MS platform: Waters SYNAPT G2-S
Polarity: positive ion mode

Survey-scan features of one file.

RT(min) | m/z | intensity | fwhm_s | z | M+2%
12.84 | 141.103 | 3.0e2 | 28 | - | -
12.84 | 356.191 | 2.9e2 | 60 | - | -
12.84 | 164.144 | 2.7e2 | 72 | - | -
12.84 | 126.111 | 2.6e2 | 41 | - | -
12.84 | 598.824 | 2.2e2 | 23 | - | -
12.84 | 141.067 | 2.1e2 | 28 | - | -
12.90 | 133.077 | 4.6e2 | 36 | - | -
12.90 | 165.102 | 4.2e2 | 32 | - | -
12.90 | 421.232 | 2.7e2 | 31 | - | -
12.90 | 683.793 | 2.6e2 | 41 | - | -
12.90 | 289.153 | 2.4e2 | 23 | - | -
12.98 | 111.092 | 9.5e2 | 220 | - | -
12.98 | 152.119 | 7.0e2 | 216 | - | -
12.98 | 354.285 | 4.9e2 | 48 | - | -
12.98 | 121.077 | 2.5e2 | 28 | - | -
13.03 | 365.136 | 1.0e3 | 127 | - | -
13.03 | 326.377 | 8.1e2 | 95 | - | -
13.03 | 245.138 | 3.7e2 | 31 | - | -
13.03 | 401.142 | 3.4e2 | 33 | - | -
13.11 | 191.130 | 4.6e2 | 28 | - | -
13.11 | 135.092 | 4.5e2 | 151 | - | -
13.17 | 247.167 | 3.1e3 | 25 | - | -
13.17 | 375.214 | 1.8e3 | 239 | 1 | -
13.17 | 107.061 | 1.1e3 | 23 | - | -
13.17 | 421.145 | 8.9e2 | 56 | - | -
13.17 | 168.113 | 5.4e2 | 63 | - | -
13.17 | 301.163 | 5.4e2 | 23 | - | -
13.17 | 318.124 | 4.3e2 | 21 | - | -
13.17 | 333.151 | 4.1e2 | 40 | - | -
13.17 | 180.114 | 3.8e2 | 127 | - | -
13.25 | 105.954 | 3.6e3 | 154 | - | -
13.25 | 387.136 | 3.0e3 | 15 | - | -
13.25 | 146.981 | 2.1e3 | 20 | - | -
13.25 | 403.111 | 1.9e3 | 15 | - | -
13.25 | 290.074 | 1.0e3 | 33 | - | -
13.25 | 110.072 | 1.0e3 | 97 | - | -
13.25 | 139.915 | 9.0e2 | 23 | - | -
13.25 | 177.114 | 8.9e2 | 32 | - | -
13.25 | 817.666 | 7.5e2 | 15 | - | -
13.25 | 123.942 | 7.1e2 | 23 | - | -
